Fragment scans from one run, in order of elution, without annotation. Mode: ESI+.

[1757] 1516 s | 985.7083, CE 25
m/z          int
291.2307     2
331.2232     1
347.2568     1
655.4897     1
677.4720     14
985.7080     100

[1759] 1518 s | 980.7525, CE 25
m/z          int
249.1846     2
277.2152     45
278.2186     20
291.2311     3
305.2463     100
306.2496     56
307.2530     5
333.2386     3
361.2721     8
362.2757     5
655.4880     8
656.4936     16
657.4933     3
683.5201     3
684.5255     7
685.5248     2
977.7349     2
978.7426     97
980.7513     10

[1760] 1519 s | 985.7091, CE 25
m/z          int
291.2308     2
331.2230     1
347.2571     1
655.4892     2
677.4722     15
985.7085     100

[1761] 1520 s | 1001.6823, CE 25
m/z          int
677.4692     1
999.7218     8
1001.6791    100

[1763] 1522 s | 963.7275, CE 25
m/z          int
165.1266     3
235.1684     2
291.2311     100
329.2463     3
347.2570     16
655.4905     39
963.7253     26

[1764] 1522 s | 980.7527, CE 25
m/z          int
277.2151     35
278.2184     18
291.2322     9
292.2333     4
305.2462     88
306.2496     50
307.2516     5
333.2407     3
361.2729     6
362.2745     4
655.4875     6
656.4935     15
657.4944     2
683.5226     3
684.5239     7
685.5271     2
978.7428     100
980.7457     8

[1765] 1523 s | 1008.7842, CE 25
m/z          int
119.8671     6
291.2306     100
347.2531     12
381.0086     6
391.7649     7
398.8908     7
417.1769     7
434.7989     6
440.0269     6
472.1615     7
520.6918     7
528.0814     7
532.0923     7
655.4901     39
963.7156     21

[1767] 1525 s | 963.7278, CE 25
m/z          int
165.1264     3
235.1682     3
291.2308     100
329.2463     3
347.2567     16
655.4897     36
963.7245     22

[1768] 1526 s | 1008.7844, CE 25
m/z          int
291.2357     100
305.2490     12
420.6682     7
453.6537     7
469.6857     7
492.4892     7
520.4172     8
554.0873     7
599.3007     8
602.8141     7
655.4894     19
755.2421     9
833.6074     8
833.7233     7
887.6800     7
963.7288     32
991.7288     8

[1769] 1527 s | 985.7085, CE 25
m/z          int
291.2306     2
331.2229     1
347.2567     1
655.4880     2
677.4717     13
985.7079     100

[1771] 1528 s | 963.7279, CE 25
m/z          int
165.1266     3
235.1685     3
291.2311     100
329.2462     3
347.2571     16
655.4907     37
963.7257     22

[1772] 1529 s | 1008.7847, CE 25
m/z          int
144.0094     6
169.0116     5
254.1190     6
291.2285     100
347.2551     20
406.3535     5
428.2593     6
441.2143     6
446.7488     6
592.6291     6
628.5006     5
650.5699     5
655.4898     62
963.7231     81

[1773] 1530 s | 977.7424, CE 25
m/z          int
165.1267     3
235.1687     2
291.2310     88
305.2466     77
329.2462     2
347.2568     11
361.2726     8
655.4903     15
669.5060     31
687.5176     2
977.7415     100

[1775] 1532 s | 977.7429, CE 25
m/z          int
165.1267     2
235.1682     2
291.2310     84
305.2466     76
329.2460     2
347.2570     11
361.2728     8
655.4904     14
669.5060     32
687.5162     2
977.7416     100

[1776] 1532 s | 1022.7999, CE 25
m/z          int
201.1608     31
223.2299     29
252.8583     29
291.2347     60
305.2480     100
357.0604     29
378.2929     30
462.4725     27
660.0250     31
763.1718     30
795.0119     36
859.2255     27
929.3488     28
977.7332     90
1020.7016    50

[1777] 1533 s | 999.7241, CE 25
m/z          int
111.0803     6
291.2310     1
305.2459     1
331.2234     1
345.2369     1
347.2587     1
361.2743     1
655.4920     1
669.5064     1
677.4718     5
691.4872     10
999.7230     100

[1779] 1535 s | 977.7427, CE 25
m/z          int
165.1264     2
235.1687     3
291.2309     89
305.2463     77
347.2568     11
361.2723     9
655.4903     15
669.5056     31
687.5131     3
977.7405     100

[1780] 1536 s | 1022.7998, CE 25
m/z          int
291.2354     98
305.2490     100
345.8174     62
387.7099     62
401.6647     63
480.8312     64
523.3087     62
784.2737     57
849.2247     76
924.1321     60
1003.6184    69

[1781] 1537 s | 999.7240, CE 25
m/z          int
111.0803     6
291.2307     1
331.2233     1
345.2397     1
347.2564     1
669.5048     1
677.4718     4
691.4876     9
999.7236     100

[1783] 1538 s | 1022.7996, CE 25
m/z          int
106.8724     68
109.0312     60
157.9397     80
162.1086     82
265.2752     69
340.3128     72
398.4600     66
432.8466     79
687.2991     70
939.2220     61
953.2859     100

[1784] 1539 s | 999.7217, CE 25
m/z          int
111.0803     5
291.2316     1
331.2240     1
347.2567     1
669.5054     1
677.4720     4
691.4872     9
999.7229     100

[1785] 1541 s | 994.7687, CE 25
m/z          int
249.1842     2
291.2310     29
292.2342     14
305.2467     100
306.2501     57
307.2531     6
347.2574     3
361.2730     8
362.2758     6
669.5057     7
670.5088     18
671.5131     4
683.5215     4
684.5254     9
992.7608     99
994.7606     6

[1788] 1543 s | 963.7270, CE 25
m/z          int
165.1266     3
235.1685     3
291.2313     100
305.2462     3
329.2466     2
347.2572     17
655.4908     39
963.7258     24

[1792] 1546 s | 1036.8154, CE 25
m/z          int
153.8406     38
154.1874     39
161.2035     33
179.9887     36
305.2479     100
311.9540     34
314.8641     34
334.7932     42
369.4113     37
446.9533     46
464.2320     38
513.1940     41
991.7559     66
998.2283     43
1000.0488    34

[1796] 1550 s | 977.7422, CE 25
m/z          int
165.1267     3
235.1677     3
291.2310     100
305.2464     86
329.2462     2
347.2569     14
361.2724     10
655.4899     15
669.5057     33
687.5170     3
977.7411     86

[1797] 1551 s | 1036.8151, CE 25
m/z          int
119.0703     65
139.0435     49
272.9838     56
291.2329     99
305.2464     100
370.2819     92
451.4418     52
486.3887     56
490.6819     66
616.1370     65
947.5555     67
971.7399     90
987.2582     61
991.7660     90
992.8042     74
1017.1086    58

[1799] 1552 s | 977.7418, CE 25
m/z          int
165.1268     3
235.1683     3
291.2310     98
305.2465     85
347.2570     13
361.2726     9
655.4903     14
669.5061     31
687.5140     2
977.7416     100

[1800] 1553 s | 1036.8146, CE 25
m/z          int
101.9528     30
167.1388     24
203.2287     23
240.2859     28
258.2490     23
287.9199     25
305.2481     30
565.1744     26
971.7262     100
972.7393     50
991.7419     47

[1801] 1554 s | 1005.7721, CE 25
m/z          int
305.2466     100
361.2726     9
683.5214     18
1005.7723    68

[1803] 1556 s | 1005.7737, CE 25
m/z          int
305.2465     100
361.2725     9
683.5212     18
1005.7720    65

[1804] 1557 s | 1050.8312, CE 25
m/z          int
119.1223     36
216.0882     33
278.3062     36
390.3047     43
462.0025     37
604.7944     34
655.3138     34
658.4917     34
693.4586     30
779.2531     34
875.6912     35
1005.7688    100
1048.7109    49

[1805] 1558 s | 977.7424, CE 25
m/z          int
165.1266     3
235.1680     3
291.2312     100
305.2466     86
329.2463     2
347.2570     12
361.2729     10
655.4905     14
669.5063     30
687.5143     2
977.7416     96

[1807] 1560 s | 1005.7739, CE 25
m/z          int
305.2463     100
361.2722     9
683.5212     20
1005.7714    77

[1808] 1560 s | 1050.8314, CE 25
m/z          int
112.9376     32
129.0140     39
140.8463     36
175.8634     44
252.2952     39
281.1925     34
291.2327     52
415.3114     36
538.5485     40
571.4429     40
616.2658     45
767.0038     37
1005.7780    100

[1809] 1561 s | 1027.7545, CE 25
m/z          int
305.2448     1
345.2381     1
361.2727     1
683.5216     2
705.5034     13
1027.7545    100

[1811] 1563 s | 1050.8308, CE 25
m/z          int
143.9308     31
195.0564     21
204.8292     24
279.9420     25
296.0620     25
305.2478     82
319.0638     25
347.1535     25
442.3498     22
445.3773     26
485.8170     25
513.0335     23
563.6715     29
601.6945     26
683.5229     27
689.7594     27
1005.7732    100
1048.7361    40

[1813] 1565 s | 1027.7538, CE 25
m/z          int
305.2460     1
345.2385     1
361.2726     1
683.5184     2
705.5037     13
963.7554     1
1027.7543    100

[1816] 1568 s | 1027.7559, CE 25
m/z          int
256.9378     1
291.2317     1
305.2458     3
345.2383     1
361.2747     1
683.5242     1
705.5026     14
963.7687     1
1027.7529    100

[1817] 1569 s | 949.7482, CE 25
m/z          int
165.1265     3
277.2511     6
289.2150     18
291.2309     93
305.2459     23
329.2470     3
345.2405     3
347.2568     19
361.2716     3
627.4943     5
641.5111     41
643.5264     6
653.4733     4
655.4891     12
669.5054     4
931.7344     2
946.6918     4
947.6860     3
949.7448     100

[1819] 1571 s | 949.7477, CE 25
m/z          int
165.1264     3
277.2516     6
289.2150     17
291.2309     83
305.2461     11
329.2474     2
345.2411     3
347.2570     17
373.3085     2
627.4967     2
641.5113     40
643.5260     7
653.4727     3
655.4901     11
669.5096     2
931.7307     2
946.6862     3
949.7453     100

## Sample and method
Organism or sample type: Hevea guianensis
Mass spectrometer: Thermo LTQ XL
Material: latex
Method: positive mode, reversed phase C18
Run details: chromatography: Reversed phase; CERI L-column3 C18 Metal-Free column (100 x 2mm, 2µm)
Project: Comprehensive lipidomic analysis of six Hevea species and varieties related to latex biosynthesis
Repository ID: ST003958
